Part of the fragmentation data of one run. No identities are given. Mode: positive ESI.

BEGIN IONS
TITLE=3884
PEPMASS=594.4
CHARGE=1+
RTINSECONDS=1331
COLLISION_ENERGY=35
435.1 2
558.3 4
576.3 100
577.3 9
END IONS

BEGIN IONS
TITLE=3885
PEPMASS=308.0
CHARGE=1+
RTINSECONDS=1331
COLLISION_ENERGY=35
100.9 1
174.9 2
201.8 10
208.0 3
209.0 4
237.8 1
243.9 37
245.0 7
248.1 1
250.0 1
262.9 1
265.8 32
266.8 1
272.7 3
280.0 68
281.0 2
290.1 8
291.1 1
307.9 100
END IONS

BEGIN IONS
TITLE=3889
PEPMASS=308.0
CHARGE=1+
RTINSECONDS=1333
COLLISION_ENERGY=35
115.0 1
163.9 1
175.0 2
178.9 1
180.0 1
201.9 11
208.0 4
209.1 4
237.9 1
239.9 1
243.9 42
244.9 6
262.6 2
265.8 35
266.7 2
272.2 1
273.0 1
279.9 75
280.9 2
290.1 9
290.9 4
307.9 100
END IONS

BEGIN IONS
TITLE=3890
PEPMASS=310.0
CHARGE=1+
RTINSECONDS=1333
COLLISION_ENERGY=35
113.9 3
176.9 2
180.0 1
201.9 3
203.9 9
207.9 3
208.9 2
210.0 2
211.0 2
243.9 19
245.2 5
246.0 25
247.0 4
265.0 4
267.9 40
268.9 2
281.9 94
283.0 1
292.0 6
293.1 1
309.9 100
END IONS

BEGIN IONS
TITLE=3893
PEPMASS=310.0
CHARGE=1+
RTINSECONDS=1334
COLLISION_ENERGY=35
113.8 3
176.9 1
201.9 4
203.8 10
208.0 3
209.0 2
210.1 2
224.8 2
229.0 1
239.8 1
241.9 1
244.0 12
245.8 28
247.1 5
252.1 1
265.0 2
267.8 35
268.9 1
281.9 85
282.9 2
291.3 1
292.0 6
293.0 2
309.9 100
END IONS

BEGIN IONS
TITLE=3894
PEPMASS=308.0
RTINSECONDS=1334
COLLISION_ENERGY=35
174.8 2
201.8 12
208.0 3
209.0 3
215.9 1
239.9 1
243.9 47
244.9 6
248.1 1
262.0 1
262.9 1
265.8 38
266.9 1
271.8 1
272.5 1
273.1 1
279.9 81
280.9 2
290.0 7
291.1 2
307.9 100
END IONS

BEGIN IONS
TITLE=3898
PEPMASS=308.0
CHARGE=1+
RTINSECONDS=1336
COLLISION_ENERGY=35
163.8 1
174.9 3
180.1 2
201.9 13
207.9 5
208.9 4
233.9 1
238.0 1
240.0 1
243.9 41
244.8 8
265.8 31
266.9 2
272.1 1
272.8 1
279.9 88
280.9 3
289.5 2
290.1 5
291.0 2
307.9 100
END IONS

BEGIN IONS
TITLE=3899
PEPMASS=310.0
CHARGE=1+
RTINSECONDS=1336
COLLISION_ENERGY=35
113.8 4
201.9 4
203.9 9
207.9 2
208.9 2
211.1 1
224.9 1
243.9 13
244.9 2
246.0 26
247.0 4
263.9 1
265.0 2
267.8 31
269.0 1
274.0 2
281.9 78
292.2 7
309.9 100
END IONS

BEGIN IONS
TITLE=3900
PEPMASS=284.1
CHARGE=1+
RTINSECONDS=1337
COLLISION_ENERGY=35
146.8 100
239.0 1
266.0 1
283.9 13
END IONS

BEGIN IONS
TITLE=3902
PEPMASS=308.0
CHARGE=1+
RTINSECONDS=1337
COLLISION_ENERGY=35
174.9 2
179.1 2
180.0 2
201.9 10
207.9 5
209.0 2
243.9 44
245.0 5
248.1 1
249.1 1
263.1 3
265.9 39
273.0 1
279.9 82
280.8 4
290.1 9
291.1 1
307.9 100
END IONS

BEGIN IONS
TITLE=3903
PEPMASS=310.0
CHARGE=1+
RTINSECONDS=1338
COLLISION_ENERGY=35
114.0 3
174.8 1
177.0 1
201.8 3
204.0 6
209.0 2
225.0 1
239.9 1
243.9 13
245.1 3
246.0 27
247.0 2
252.1 1
265.0 1
267.8 33
268.8 1
274.1 1
275.1 1
281.8 77
292.1 4
293.0 1
309.9 100
END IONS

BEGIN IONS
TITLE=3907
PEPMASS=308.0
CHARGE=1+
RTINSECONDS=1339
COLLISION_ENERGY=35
174.8 1
179.2 1
201.9 11
207.9 3
209.0 3
215.9 1
237.9 1
240.0 1
243.9 43
244.9 9
263.0 2
265.9 31
272.4 1
279.9 80
281.1 2
290.0 9
290.9 4
307.9 100
END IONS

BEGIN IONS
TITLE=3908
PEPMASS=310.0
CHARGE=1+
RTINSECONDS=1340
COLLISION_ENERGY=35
113.9 3
174.9 1
176.9 1
201.9 5
203.9 8
208.0 2
208.9 1
209.9 1
211.0 1
239.9 1
243.9 12
245.8 30
247.0 5
250.2 1
264.1 2
267.8 34
268.8 2
281.8 76
282.8 1
292.0 4
293.0 1
309.9 100
END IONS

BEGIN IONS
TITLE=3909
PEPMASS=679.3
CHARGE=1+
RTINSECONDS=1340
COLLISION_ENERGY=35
371.3 2
401.1 3
433.2 1
464.2 9
490.1 7
508.1 10
514.2 2
522.1 86
526.2 4
587.2 2
603.2 4
611.2 5
619.1 4
629.2 12
643.2 64
647.1 100
661.1 15
662.2 2
END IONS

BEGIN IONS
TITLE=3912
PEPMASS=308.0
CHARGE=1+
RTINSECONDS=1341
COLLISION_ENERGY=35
163.1 1
174.9 1
178.9 1
180.0 2
201.9 14
208.0 3
208.9 5
222.8 1
239.9 1
244.0 47
244.9 4
248.1 1
250.0 1
263.0 2
265.9 36
266.9 2
280.0 81
281.0 1
290.1 8
290.9 1
307.9 100
END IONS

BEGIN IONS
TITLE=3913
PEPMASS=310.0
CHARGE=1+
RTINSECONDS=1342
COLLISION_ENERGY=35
113.9 5
174.9 1
176.9 2
180.0 1
202.0 4
203.9 7
208.0 3
209.0 3
210.9 1
224.9 1
239.9 1
243.9 13
245.1 2
246.0 27
246.9 6
252.1 1
264.0 1
265.0 2
267.8 34
268.9 1
281.9 78
283.0 2
292.0 6
292.9 1
309.9 100
END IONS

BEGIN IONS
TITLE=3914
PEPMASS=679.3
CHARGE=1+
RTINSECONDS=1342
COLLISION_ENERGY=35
315.1 1
357.0 1
371.3 2
401.2 3
464.2 11
490.1 7
508.0 9
514.2 2
522.1 78
526.0 4
587.1 2
603.2 4
611.3 5
619.2 4
629.2 11
643.1 64
647.1 100
661.1 13
662.1 2
END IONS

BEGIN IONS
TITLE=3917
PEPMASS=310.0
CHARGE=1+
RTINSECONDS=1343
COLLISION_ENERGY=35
113.8 3
176.8 1
201.9 4
203.8 7
208.0 3
208.9 2
210.1 1
211.0 1
224.8 1
241.9 1
243.9 17
244.8 2
245.9 26
247.0 4
264.1 1
265.1 1
267.8 33
268.9 1
274.1 1
274.9 1
281.8 86
292.0 8
309.9 100
END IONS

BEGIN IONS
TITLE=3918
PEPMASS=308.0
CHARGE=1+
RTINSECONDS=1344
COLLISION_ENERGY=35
174.9 2
179.9 1
201.9 12
207.9 3
209.0 4
216.1 1
238.0 1
239.8 1
243.9 42
245.0 5
247.7 1
250.2 1
262.9 2
265.8 34
267.0 1
272.1 1
272.9 1
279.9 75
281.0 3
290.0 6
291.1 2
307.9 100
END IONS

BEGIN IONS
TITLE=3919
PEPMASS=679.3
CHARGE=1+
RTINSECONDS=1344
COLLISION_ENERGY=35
371.1 2
401.1 2
433.1 1
464.2 10
490.2 8
508.1 9
510.1 1
514.2 2
522.1 76
526.2 4
587.3 1
603.2 3
611.2 4
619.2 5
629.1 11
643.1 54
647.2 100
661.1 11
662.1 2
END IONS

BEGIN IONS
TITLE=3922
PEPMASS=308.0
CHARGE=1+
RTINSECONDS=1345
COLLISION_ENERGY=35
122.9 1
174.9 2
179.9 2
201.8 11
208.0 2
209.0 3
216.0 1
237.9 1
240.0 1
243.9 42
244.9 8
263.0 1
265.9 38
266.9 1
272.1 1
272.9 1
279.9 75
281.0 3
290.0 9
290.9 2
307.9 100
END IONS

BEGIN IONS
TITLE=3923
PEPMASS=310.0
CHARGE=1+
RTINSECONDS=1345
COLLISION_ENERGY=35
114.0 3
174.9 1
176.9 1
180.1 2
201.9 2
203.8 8
208.0 2
208.9 3
209.9 1
211.1 1
224.7 1
243.9 12
245.8 28
246.9 4
265.1 2
267.8 35
268.8 1
274.0 1
281.9 74
282.9 1
291.9 5
293.1 1
310.0 100
END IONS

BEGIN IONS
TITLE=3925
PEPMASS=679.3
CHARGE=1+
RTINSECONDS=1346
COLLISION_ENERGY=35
371.1 2
401.2 3
433.1 1
464.2 10
490.1 8
508.1 9
510.0 1
514.1 2
522.1 63
526.0 3
603.3 4
611.3 5
619.2 4
629.1 11
643.2 46
647.1 100
661.0 11
662.1 2
END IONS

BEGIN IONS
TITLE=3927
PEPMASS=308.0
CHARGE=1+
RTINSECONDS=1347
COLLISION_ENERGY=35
105.9 1
174.8 2
179.0 1
180.0 2
201.9 14
208.0 4
209.1 3
215.9 1
243.9 49
245.0 7
265.8 32
266.9 1
272.9 2
279.9 81
281.0 2
290.1 6
290.9 2
308.0 100
END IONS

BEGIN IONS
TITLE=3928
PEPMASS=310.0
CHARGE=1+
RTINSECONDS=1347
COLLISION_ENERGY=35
97.1 1
113.9 3
174.8 1
176.9 1
201.9 4
203.8 9
207.9 3
209.0 2
211.0 2
224.9 1
239.9 1
243.9 14
245.8 32
247.0 4
252.0 1
264.1 1
265.1 2
267.3 2
267.9 32
269.0 1
281.9 88
283.0 1
291.9 6
292.9 3
309.9 100
END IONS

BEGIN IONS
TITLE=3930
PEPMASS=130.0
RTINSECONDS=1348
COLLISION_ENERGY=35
83.8 21
101.9 1
111.9 1
118.9 1
129.8 100
END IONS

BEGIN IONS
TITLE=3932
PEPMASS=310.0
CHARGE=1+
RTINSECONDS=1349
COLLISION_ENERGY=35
113.9 3
136.1 1
176.5 2
201.9 3
203.9 5
208.0 2
208.9 1
209.9 2
210.9 1
224.8 1
239.8 1
243.9 15
245.8 33
247.0 3
252.2 1
264.1 1
265.1 1
266.8 1
267.9 32
269.1 2
281.8 87
282.7 1
291.9 7
293.0 2
309.9 100
END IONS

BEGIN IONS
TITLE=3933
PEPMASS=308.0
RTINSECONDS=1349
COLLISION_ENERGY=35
98.9 1
111.0 1
174.9 2
179.9 2
201.9 11
208.1 4
208.9 4
216.0 1
238.0 1
243.9 43
245.0 6
248.2 2
263.0 1
265.8 30
266.9 1
272.3 1
273.1 1
279.9 72
280.9 2
290.0 6
290.9 2
307.9 100
END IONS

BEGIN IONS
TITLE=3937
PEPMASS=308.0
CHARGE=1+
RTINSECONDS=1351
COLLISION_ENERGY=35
174.9 2
201.9 10
207.9 3
208.9 3
215.9 1
237.9 1
243.9 42
244.9 6
262.9 2
265.9 36
266.8 1
273.2 1
279.9 84
280.8 3
289.4 2
290.1 5
291.2 3
307.9 100
END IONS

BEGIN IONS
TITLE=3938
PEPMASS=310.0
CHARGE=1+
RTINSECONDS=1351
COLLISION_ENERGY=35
114.0 3
177.0 1
202.0 4
203.8 6
208.0 1
209.1 2
211.0 2
225.0 1
244.0 11
245.0 2
246.0 25
247.1 2
265.1 2
267.9 31
274.0 1
281.9 76
292.1 6
293.1 1
309.9 100
END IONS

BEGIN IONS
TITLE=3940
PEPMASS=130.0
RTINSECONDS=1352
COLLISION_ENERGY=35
83.8 22
111.9 1
129.9 100
END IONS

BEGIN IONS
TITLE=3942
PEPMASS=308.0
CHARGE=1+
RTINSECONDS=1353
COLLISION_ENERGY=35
174.9 1
201.9 9
208.1 3
209.0 3
223.0 1
238.0 1
243.9 41
244.9 7
262.2 1
263.1 1
265.8 33
266.9 1
272.0 1
272.9 2
279.9 84
281.0 3
290.0 7
290.9 3
307.9 100
END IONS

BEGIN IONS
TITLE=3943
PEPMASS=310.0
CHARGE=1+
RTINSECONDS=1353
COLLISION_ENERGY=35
113.9 4
176.9 2
201.9 3
203.8 7
207.9 1
209.1 3
210.2 1
211.0 2
224.9 2
241.8 1
244.0 14
244.8 2
245.9 31
246.9 4
264.3 1
267.9 37
269.0 2
274.0 1
281.9 81
283.1 1
292.0 8
293.0 2
309.9 100
END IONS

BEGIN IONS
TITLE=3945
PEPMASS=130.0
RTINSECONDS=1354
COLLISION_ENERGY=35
83.8 21
101.9 1
111.9 1
129.8 100
END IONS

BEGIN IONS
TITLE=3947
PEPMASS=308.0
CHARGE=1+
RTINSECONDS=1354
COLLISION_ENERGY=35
174.9 2
201.9 13
202.9 1
208.0 3
209.0 3
222.9 1
238.0 2
244.0 47
244.9 9
265.9 36
267.0 2
272.9 1
279.9 74
280.9 2
289.9 5
291.0 3
307.9 100
END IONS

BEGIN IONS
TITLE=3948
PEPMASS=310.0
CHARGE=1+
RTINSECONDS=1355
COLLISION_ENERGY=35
113.9 3
176.9 2
179.9 1
201.9 2
203.9 7
208.0 2
209.0 2
210.0 1
225.0 1
239.9 1
241.8 1
243.9 14
245.9 26
246.9 4
265.1 1
267.9 31
268.9 1
281.9 84
282.9 1
292.0 5
293.2 1
309.9 100
END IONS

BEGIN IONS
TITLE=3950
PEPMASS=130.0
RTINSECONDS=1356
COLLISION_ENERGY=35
83.8 22
101.9 1
111.9 1
129.8 100
END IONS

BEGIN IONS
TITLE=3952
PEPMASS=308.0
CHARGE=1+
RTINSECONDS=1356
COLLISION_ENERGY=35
174.8 2
179.0 1
179.9 1
201.9 12
208.0 4
209.0 3
239.9 1
243.9 41
244.9 7
248.1 1
263.1 2
265.8 38
272.3 1
273.0 1
279.9 71
280.9 3
290.0 6
290.9 3
307.9 100
END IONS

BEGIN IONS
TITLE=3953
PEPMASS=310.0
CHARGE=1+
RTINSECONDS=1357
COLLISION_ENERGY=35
113.9 3
174.9 1
176.9 1
180.1 1
201.9 2
203.9 5
207.8 1
208.9 3
209.8 1
210.9 2
224.9 2
244.0 12
245.3 3
245.9 26
246.9 5
250.0 1
265.0 2
267.8 35
268.8 1
274.0 1
281.9 81
282.7 1
292.0 5
292.8 1
309.9 100
END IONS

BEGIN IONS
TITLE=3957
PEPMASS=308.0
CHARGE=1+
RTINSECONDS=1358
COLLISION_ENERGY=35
105.8 1
174.9 3
179.1 1
201.8 10
208.0 4
209.1 4
243.9 44
244.9 8
262.8 1
265.8 40
266.8 1
272.2 1
273.2 1
279.9 83
280.9 2
288.9 1
290.0 6
291.0 3
307.9 100
END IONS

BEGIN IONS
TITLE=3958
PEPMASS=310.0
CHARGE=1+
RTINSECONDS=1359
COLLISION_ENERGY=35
113.9 3
176.9 2
202.0 2
203.9 5
208.0 3
209.0 3
210.0 2
211.0 2
224.9 1
240.1 1
244.0 14
245.1 3
245.9 26
247.0 3
252.2 1
265.0 1
267.9 30
268.9 1
274.2 1
281.9 80
283.0 1
292.3 5
309.9 100
END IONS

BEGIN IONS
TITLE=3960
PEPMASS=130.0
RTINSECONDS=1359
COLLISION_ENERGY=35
83.7 21
102.0 1
112.0 1
129.8 100
END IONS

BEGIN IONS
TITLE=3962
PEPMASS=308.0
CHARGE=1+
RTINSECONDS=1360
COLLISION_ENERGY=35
106.0 1
174.9 2
179.0 1
179.9 1
201.9 12
207.9 3
209.0 4
216.0 1
237.9 1
240.0 1
243.9 42
245.0 4
265.8 31
267.0 1
271.9 1
272.9 2
279.9 70
280.9 3
290.0 5
291.0 3
307.9 100
END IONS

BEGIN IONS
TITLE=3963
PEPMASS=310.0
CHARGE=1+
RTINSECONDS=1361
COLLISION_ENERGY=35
114.0 3
176.9 2
201.9 4
203.9 6
208.0 1
208.9 2
210.0 1
211.0 1
239.8 1
243.9 12
245.2 3
245.9 27
247.0 4
265.0 2
267.8 32
268.8 2
281.9 77
283.0 1
292.0 5
309.9 100
END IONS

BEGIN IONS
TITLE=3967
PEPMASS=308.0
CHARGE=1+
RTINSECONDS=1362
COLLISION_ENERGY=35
174.8 3
178.9 1
179.9 1
201.9 10
208.0 4
209.0 3
243.9 44
245.0 5
263.0 1
265.8 32
272.2 3
273.1 1
279.9 75
280.9 4
289.2 1
290.0 8
290.9 3
307.9 100
END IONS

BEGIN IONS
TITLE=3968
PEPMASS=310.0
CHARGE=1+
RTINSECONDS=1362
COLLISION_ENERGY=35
114.0 3
176.1 1
176.9 1
179.9 1
201.8 3
203.9 6
207.9 2
209.0 2
209.8 1
211.0 2
239.8 2
244.0 13
245.8 27
247.0 2
252.0 1
265.2 1
267.8 30
269.0 1
281.9 78
282.9 1
292.0 4
293.1 1
310.0 100
END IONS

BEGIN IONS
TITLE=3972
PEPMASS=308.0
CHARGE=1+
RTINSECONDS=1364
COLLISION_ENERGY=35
105.9 1
164.0 1
174.8 1
180.0 1
201.8 10
207.9 2
209.0 3
222.8 1
237.9 1
243.9 37
245.0 6
262.1 1
263.1 1
265.8 34
267.0 2
271.9 2
272.9 1
279.9 71
280.9 2
290.0 7
291.0 4
307.9 100
END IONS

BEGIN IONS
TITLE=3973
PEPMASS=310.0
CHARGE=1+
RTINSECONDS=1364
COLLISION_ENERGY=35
113.8 3
177.0 1
201.9 3
203.9 9
207.9 2
209.0 2
210.2 1
211.1 2
244.0 14
245.3 3
245.9 26
247.0 3
265.0 1
267.9 27
269.0 1
281.9 79
292.0 4
293.1 1
309.8 100
END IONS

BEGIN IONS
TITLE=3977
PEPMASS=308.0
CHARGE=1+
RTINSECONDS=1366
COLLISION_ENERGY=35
100.9 1
163.9 1
174.8 2
180.1 1
201.9 11
208.1 3
209.0 3
222.9 2
244.0 42
245.0 6
263.1 1
265.8 38
266.8 1
272.1 1
279.9 84
281.0 2
289.9 7
290.9 3
307.9 100
END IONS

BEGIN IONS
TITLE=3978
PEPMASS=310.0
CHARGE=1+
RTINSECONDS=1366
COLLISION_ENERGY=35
114.0 3
179.8 1
201.8 3
203.9 9
208.0 3
209.0 2
210.0 2
211.0 2
240.0 1
243.9 13
245.2 4
246.0 26
247.0 5
249.8 1
264.0 1
267.9 37
268.8 2
272.9 1
273.9 1
281.9 87
282.9 2
292.0 7
292.9 1
309.9 100
END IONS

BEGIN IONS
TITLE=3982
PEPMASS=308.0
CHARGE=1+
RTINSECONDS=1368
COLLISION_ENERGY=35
174.9 1
180.0 1
201.9 11
207.9 4
209.0 2
222.6 1
239.8 1
243.9 42
244.9 7
263.0 1
265.8 26
267.0 2
273.0 2
279.9 79
281.1 3
290.1 6
291.0 2
307.9 100
END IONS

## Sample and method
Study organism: Solanum lycopersicum
MS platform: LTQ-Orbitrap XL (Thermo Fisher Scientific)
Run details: tissue: fruit; isolate: KTP001; organism: Solanum lycopersicum; dev stage: stage 2 fruit
Project: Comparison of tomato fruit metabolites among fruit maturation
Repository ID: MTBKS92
